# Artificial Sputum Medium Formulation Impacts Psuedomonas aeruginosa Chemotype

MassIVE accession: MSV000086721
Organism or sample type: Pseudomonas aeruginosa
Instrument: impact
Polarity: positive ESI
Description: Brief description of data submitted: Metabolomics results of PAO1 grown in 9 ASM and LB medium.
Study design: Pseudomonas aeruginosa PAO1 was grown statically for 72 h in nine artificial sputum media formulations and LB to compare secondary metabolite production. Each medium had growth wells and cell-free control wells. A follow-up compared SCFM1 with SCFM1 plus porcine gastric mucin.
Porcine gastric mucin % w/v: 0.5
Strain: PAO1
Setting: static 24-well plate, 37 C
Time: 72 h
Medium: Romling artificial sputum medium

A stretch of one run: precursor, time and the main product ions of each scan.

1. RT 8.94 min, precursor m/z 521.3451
121.1023 1
165.0890 2
183.0616 1
183.1015 2
260.1643 19
261.1677 4
264.1213 2
307.1874 15
308.1931 4
335.2177 1
351.2126 4
361.2363 5
362.2433 1
379.2447 32
380.2484 8
381.2521 2
454.3600 1
501.3781 1
519.2640 7
519.3091 2
519.3789 2
521.3456 100

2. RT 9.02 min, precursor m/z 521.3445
121.1009 2
123.1106 2
165.0888 2
210.0790 3
237.1462 9
260.1642 5
261.1682 2
307.1883 12
308.1877 4
333.2092 3
335.2159 2
351.2151 18
361.2391 3
379.2458 34
380.2536 7
381.2543 3
407.2794 2
501.3778 4
519.2626 5
519.3163 2
519.4045 2
521.3452 100

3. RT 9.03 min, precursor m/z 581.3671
138.0284 46
195.0982 32
198.0485 49
198.1503 38
211.0555 21
223.1311 15
225.0754 17
251.1265 21
267.1224 64
282.1450 26
286.1817 13
288.1940 22
295.1513 31
323.1468 53
327.2253 17
366.2364 16
379.2126 35
423.2373 100
424.2396 34
439.2319 47
535.3579 20
579.3809 21

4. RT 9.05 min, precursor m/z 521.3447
109.1004 2
209.0785 7
211.0935 3
251.1207 2
260.1610 6
264.1170 3
307.1892 2
309.2827 2
323.1821 4
333.2015 5
334.2072 2
351.2154 17
352.2211 4
361.2348 4
362.2417 3
363.2511 5
379.2461 22
380.2513 4
502.3731 3
519.2645 9
519.3280 3
521.3450 100

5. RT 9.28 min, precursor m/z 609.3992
177.1115 7
211.0843 13
225.0652 17
297.1678 21
307.1915 13
308.1871 8
325.1961 9
329.1339 8
335.2220 26
339.3221 7
353.2253 11
439.2685 9
467.2998 23
477.3170 18
525.9003 13
529.8921 9
571.3588 21
572.3641 9
575.5109 9
607.3762 15
607.4184 7
609.3976 100

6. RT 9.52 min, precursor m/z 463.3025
101.0619 3
128.0699 2
135.0428 2
141.0540 3
146.9367 3
189.0138 3
191.1038 3
211.0807 2
227.0797 3
237.1138 3
250.1138 2
260.1669 3
277.0997 3
347.1480 2
351.1800 20
352.1826 4
353.1934 3
408.2469 3
425.3045 4
427.2498 2
461.3150 3
463.3042 100

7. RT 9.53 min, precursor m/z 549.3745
98.0603 3
165.0550 7
167.0696 3
183.0644 10
201.0753 2
211.0863 3
237.1454 6
260.1667 3
264.2686 5
270.1836 3
288.1942 7
335.2168 24
336.2184 3
377.2011 2
379.2473 12
407.2774 29
408.2787 8
437.2148 3
439.2286 3
489.3218 5
547.3781 23
549.3760 100

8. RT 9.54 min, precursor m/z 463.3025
81.0707 5
86.0981 10
107.1342 4
141.0537 19
157.0821 6
184.0938 5
201.1140 5
209.0747 6
211.9871 4
217.0714 5
227.0835 7
254.0401 5
283.2625 4
322.2032 6
334.1939 5
351.1758 15
352.1831 7
353.1911 11
443.3079 6
461.3188 14
461.3552 6
463.3046 100

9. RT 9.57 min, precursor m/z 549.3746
165.0556 7
183.0666 6
184.0710 3
189.0161 2
211.0884 4
237.1490 3
264.2679 4
265.1779 2
288.1965 12
289.1992 5
307.1874 3
335.2203 11
336.2219 4
361.2392 3
377.1911 4
379.2471 18
380.2506 4
407.2771 15
408.2787 7
489.3215 2
547.3806 12
549.3746 100

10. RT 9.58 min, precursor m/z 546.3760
125.0967 11
135.1159 8
137.0602 7
143.1059 11
153.1277 12
171.1369 15
179.1445 10
183.0647 16
183.1744 13
211.0819 11
237.1460 18
242.1541 19
260.1671 7
270.1842 17
288.1953 49
307.1861 11
335.2185 39
379.2468 43
407.2766 44
434.2484 15
544.3638 14
546.3796 100

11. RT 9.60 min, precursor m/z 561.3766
84.0851 1
109.0691 2
151.0747 2
160.0775 2
197.0825 2
197.1152 2
215.0912 2
249.1093 10
284.1643 3
285.1735 2
286.1799 5
300.1433 2
301.1470 3
302.1559 9
303.1587 3
451.2311 1
503.2492 2
519.2629 7
520.2720 2
559.3886 2
559.5114 3
561.3762 100

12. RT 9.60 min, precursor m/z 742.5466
164.0069 17
166.1237 10
168.1378 4
184.1335 8
185.1365 4
232.0582 4
240.1586 11
258.1698 54
259.1726 9
260.1661 5
313.2724 8
496.4040 5
570.4355 33
571.4446 7
572.4451 5
577.5245 4
601.5208 5
603.5304 4
663.4893 4
685.4761 8
740.5179 20
742.5451 100

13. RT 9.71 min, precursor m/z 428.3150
83.0862 4
97.0636 5
109.1005 4
223.0897 8
286.1786 6
288.1952 100
289.1965 26
311.1284 4
316.2296 14
317.2293 4
428.3128 5

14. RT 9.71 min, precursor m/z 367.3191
60.0805 39
69.0706 41
89.0590 39
100.0769 40
105.0687 54
107.0921 47
109.1005 37
135.1197 34
145.1018 90
158.1636 43
160.0746 30
160.1180 32
165.0522 28
185.1337 32
189.1611 30
194.1960 30
209.0798 28
227.1842 27
240.2345 30
251.0808 32
298.2710 33
367.3157 100

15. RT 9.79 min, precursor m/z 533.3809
195.0983 14
202.1602 1
228.1942 1
236.1259 1
251.0432 1
251.1295 2
252.0490 1
257.1341 1
260.1638 1
264.1241 1
307.1071 2
308.1110 1
339.2889 2
363.1721 6
377.1865 1
419.1949 1
419.2344 2
420.1974 1
474.3572 1
495.3007 4
531.4010 1
533.3809 100

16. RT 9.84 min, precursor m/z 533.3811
69.0744 5
153.1264 4
169.0459 4
191.1407 4
195.0983 6
251.0452 7
282.2771 8
321.1879 6
339.2992 5
361.1915 10
362.1982 7
363.1740 17
413.2635 5
417.2596 13
418.2666 5
420.2429 4
473.3251 6
475.3076 4
495.3012 59
496.3036 6
531.3634 7
533.3822 100

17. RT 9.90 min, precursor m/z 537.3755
256.1360 10
258.1468 31
259.1528 10
260.1627 29
264.2691 9
282.2805 13
286.1802 9
307.1091 9
321.2084 17
349.2321 34
350.2381 8
353.2303 11
363.1697 16
364.1723 10
377.2672 15
381.2609 22
441.2211 8
497.2787 53
498.2861 25
499.2918 9
535.3993 17
537.3778 100

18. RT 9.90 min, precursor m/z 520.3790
183.0668 8
184.0745 7
240.1374 100
241.1408 19

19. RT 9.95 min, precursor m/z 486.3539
71.0883 8
95.0868 7
133.0378 10
146.0884 10
151.1202 6
152.1029 11
160.1259 6
167.0684 11
210.0824 6
251.1630 6
261.1763 9
262.1071 15
263.1050 6
269.1709 10
271.2036 6
288.1995 6
374.2304 45
375.0916 6
375.2325 19
376.2373 8
484.3716 15
486.3538 100

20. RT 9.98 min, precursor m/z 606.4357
97.1062 7
149.0943 9
190.1232 18
211.0853 9
217.1225 17
235.1337 24
236.0929 8
236.1366 8
258.1487 25
259.1524 11
266.1372 8
276.1581 52
322.1618 37
323.1671 7
336.1797 35
364.1751 12
434.2912 25
435.2939 10
494.3143 14
525.8965 14
604.4972 7
606.4331 100

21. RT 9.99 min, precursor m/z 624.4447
211.0854 12
260.1647 20
268.1667 13
269.1641 83
270.1671 14
278.1412 11
287.1750 22
288.1969 19
308.2486 10
337.2738 35
343.2018 19
361.2140 41
362.2169 19
377.2802 13
525.8968 31
526.8894 19
540.0071 15
544.9088 16
561.9210 11
622.0306 100
622.4402 16
624.4440 96

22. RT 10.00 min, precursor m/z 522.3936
240.1379 6
242.1523 10
260.1636 100
261.1669 18
522.3938 4

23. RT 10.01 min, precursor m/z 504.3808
71.0868 2
121.1117 2
125.0204 1
127.0828 2
140.0795 1
151.0776 2
153.0732 2
198.0894 1
213.1599 1
226.0674 1
236.1250 2
264.1207 2
266.1528 1
286.1815 3
288.1983 3
361.2310 2
446.3314 2
478.3720 3
479.3729 2
488.3574 4
490.3407 3
504.3799 100

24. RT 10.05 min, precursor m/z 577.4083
101.0724 2
165.0912 3
193.1205 2
210.0779 3
211.0890 3
237.1460 6
260.1619 4
281.1754 2
296.1984 3
300.1964 2
314.2152 2
335.2187 3
363.2500 13
364.2583 4
407.2769 35
408.2818 7
435.3185 4
560.5053 2
575.3959 2
575.4642 2
575.4922 3
577.4075 100

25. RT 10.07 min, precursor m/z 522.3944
159.0682 4
242.1533 100
243.1573 16
260.1664 5
522.3947 8

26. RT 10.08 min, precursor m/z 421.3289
97.0666 3
113.0969 4
146.9827 7
150.8998 4
167.0402 3
168.1008 12
177.0940 3
198.1129 2
210.0799 2
211.0765 2
212.0930 4
221.0571 6
223.0906 3
238.0738 3
263.1238 2
264.0852 3
279.1136 3
303.1483 3
320.1508 3
321.1427 10
419.2728 10
421.3290 100

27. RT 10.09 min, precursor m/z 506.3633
197.0859 9
198.0895 5
226.1220 100
227.1253 14
488.3524 10
489.3546 4
504.3522 6
506.3617 27

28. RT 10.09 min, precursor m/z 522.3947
145.1012 5
159.0689 6
172.0764 5
238.1202 9
240.1401 7
242.1530 100
243.1567 34
250.1500 4
258.1483 12
260.1627 25
261.1645 6
266.1591 11
268.1759 7
270.1809 5
286.1972 6
307.1121 8
363.1710 14
520.2657 19
520.3405 6
520.3699 5
520.4091 15
522.4010 20

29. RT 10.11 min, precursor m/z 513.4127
258.1483 39
259.1519 10
276.1594 9
277.1633 2
511.3965 26
513.4126 100

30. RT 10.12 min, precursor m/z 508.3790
197.0848 8
226.1216 100
227.1263 21

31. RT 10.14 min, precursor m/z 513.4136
251.0443 5
256.1321 4
258.1480 100
259.1518 17
260.1634 5
276.1593 27
307.1060 5
323.2963 5
363.1734 6
511.3963 84
513.4120 97

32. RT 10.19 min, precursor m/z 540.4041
258.1479 100
259.1514 16
260.1619 9
276.1590 16
277.1634 5
538.4152 14
540.4047 12

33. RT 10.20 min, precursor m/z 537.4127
256.1322 6
258.1487 69
259.1508 8
260.1650 10
264.2686 5
276.1585 15
282.2814 5
307.1090 4
363.1725 8
419.2345 3
497.2780 14
498.2801 3
535.3955 6
537.4125 100

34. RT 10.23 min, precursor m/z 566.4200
286.1797 100
287.1825 24
288.1947 9
304.1904 16
305.1955 5
566.4236 9

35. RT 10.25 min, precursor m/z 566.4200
260.1645 6
286.1793 100
287.1822 17
288.1937 7
304.1900 19
566.4207 12

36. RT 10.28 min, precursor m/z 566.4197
260.1635 28
284.1644 4
286.1791 100
287.1823 19
288.1944 11
304.1895 15
566.4180 16

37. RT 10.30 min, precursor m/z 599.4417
241.1721 2
264.1201 5
269.1646 35
270.1660 7
287.1738 5
288.1967 2
296.1990 3
313.2731 5
314.2812 1
343.1990 3
361.2122 17
362.2141 4
378.1931 3
488.3039 5
489.3029 1
490.3134 9
491.3213 3
599.4404 100

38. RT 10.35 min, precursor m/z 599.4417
159.0651 3
241.1719 3
244.1349 3
260.1645 3
264.1244 3
268.1671 3
269.1646 62
270.1693 10
286.1789 5
287.1757 12
288.1947 5
296.2034 3
313.2736 20
314.2746 4
343.2020 11
361.2127 18
362.2131 8
597.4656 5
599.4423 100

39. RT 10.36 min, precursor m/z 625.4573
260.1647 3
269.1648 42
270.1678 6
287.1758 3
339.2907 6
343.2025 3
361.2114 14
362.2151 4
525.8965 2
623.0286 2
625.4566 100

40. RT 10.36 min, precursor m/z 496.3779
181.0488 5
183.0674 7
240.1381 100
241.1402 18
242.1529 6
260.1642 55
261.1680 7

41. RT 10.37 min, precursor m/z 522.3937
183.0668 9
184.0748 5
197.0828 4
240.1374 100
241.1404 17
258.1483 29
259.1526 6
260.1637 28
261.1686 5

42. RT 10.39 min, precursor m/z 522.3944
183.0674 6
184.0756 6
240.1373 100
241.1405 17
258.1478 19
259.1520 6
260.1638 34

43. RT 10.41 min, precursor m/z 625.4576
97.0656 3
269.1642 64
270.1683 9
287.1760 11
288.1953 4
339.2894 18
343.2029 8
361.2138 21
362.2170 7
623.0328 5
625.4579 100

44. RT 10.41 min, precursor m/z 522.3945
183.0659 5
240.1375 74
241.1402 13
242.1530 6
258.1485 7
260.1637 100
261.1675 10
268.1689 4

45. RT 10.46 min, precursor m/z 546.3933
260.1634 100
261.1663 17
268.1687 23
284.1631 20
285.1685 4
294.1845 5

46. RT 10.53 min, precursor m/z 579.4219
93.0742 5
121.0635 5
149.1353 6
175.0610 5
182.1898 5
184.0751 5
200.0732 6
211.0898 5
223.0830 5
232.1316 5
269.1562 5
286.1853 8
296.2005 32
297.1654 14
297.2021 26
298.2068 9
300.1950 10
543.9097 5
577.3895 11
577.4438 25
577.5406 5
579.4240 100

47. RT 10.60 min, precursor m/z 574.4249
183.0683 9
210.0901 6
260.1639 17
261.1674 5
294.1843 100
295.1883 25

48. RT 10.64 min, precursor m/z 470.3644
232.1325 100
233.1373 13
260.1642 13

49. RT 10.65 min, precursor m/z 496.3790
232.1325 45
233.1370 6
260.1643 100
261.1670 18

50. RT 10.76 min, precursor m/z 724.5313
86.0625 4
110.1088 3
154.1204 8
184.1323 3
192.1367 4
194.1518 4
240.1555 9
241.1646 8
383.2291 5
394.2565 6
412.2580 4
467.3643 6
468.3007 3
498.4407 4
552.4156 4
652.4974 3
706.5352 6
724.5356 100

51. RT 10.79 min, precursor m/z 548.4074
260.1608 4
286.1791 100
287.1831 24

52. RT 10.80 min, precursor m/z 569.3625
264.2683 9
265.2698 5
286.1780 100
287.1824 22
288.1927 4
304.1886 25
305.1888 4
567.4266 5

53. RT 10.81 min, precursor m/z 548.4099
260.1639 26
261.1696 7
264.2664 4
268.1691 10
286.1797 100
287.1830 20
288.1939 13
289.1985 6

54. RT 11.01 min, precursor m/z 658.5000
95.0864 2
138.1259 2
163.0812 3
180.0764 2
211.0837 2
225.0767 5
244.1709 2
260.1618 14
269.1556 2
291.1113 2
299.1618 2
404.2921 2
416.2339 2
425.3272 2
434.2461 7
436.2539 2
464.4102 2
544.3672 2
546.3798 17
547.3765 7
656.4935 16
658.4993 100

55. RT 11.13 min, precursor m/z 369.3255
130.0616 4
149.1306 5
159.0292 4
159.0909 7
183.1010 4
227.1493 4
237.1055 4
240.2294 6
285.8981 10
287.8984 10
331.9105 4
341.9077 8
354.9224 4
369.3244 100

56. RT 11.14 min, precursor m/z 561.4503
159.0697 1
159.1290 2
166.1111 1
188.1250 1
191.1057 1
210.0912 1
211.0827 1
244.1266 1
258.1542 2
259.8947 1
260.1664 2
282.1840 2
282.2830 2
287.2003 1
300.1969 18
301.2013 2
308.2988 1
327.3425 1
347.2234 1
559.4044 1
559.5192 2
561.4483 100

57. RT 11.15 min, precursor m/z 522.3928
240.1365 7
258.1474 100
259.1524 19
260.1611 5
286.1780 25
287.1818 5

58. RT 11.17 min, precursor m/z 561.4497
183.0701 1
200.1618 2
220.0762 2
238.0963 1
263.1283 1
264.2681 2
282.1870 4
282.2809 3
282.9125 2
287.1979 1
291.1570 2
300.1957 20
301.1964 4
303.1957 1
308.2993 1
311.1446 1
326.3035 1
506.4604 2
520.2659 1
559.4077 3
559.5186 4
561.4488 100

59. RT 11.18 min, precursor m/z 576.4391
172.0755 4
183.0678 14
210.0923 4
294.1844 100
295.1880 27
296.1979 14
297.2035 4
316.2279 5
576.4309 6

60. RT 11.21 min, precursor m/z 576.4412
183.0658 8
185.0819 5
196.0758 5
210.0939 5
294.1852 100
295.1875 19
296.1997 25
576.4391 8
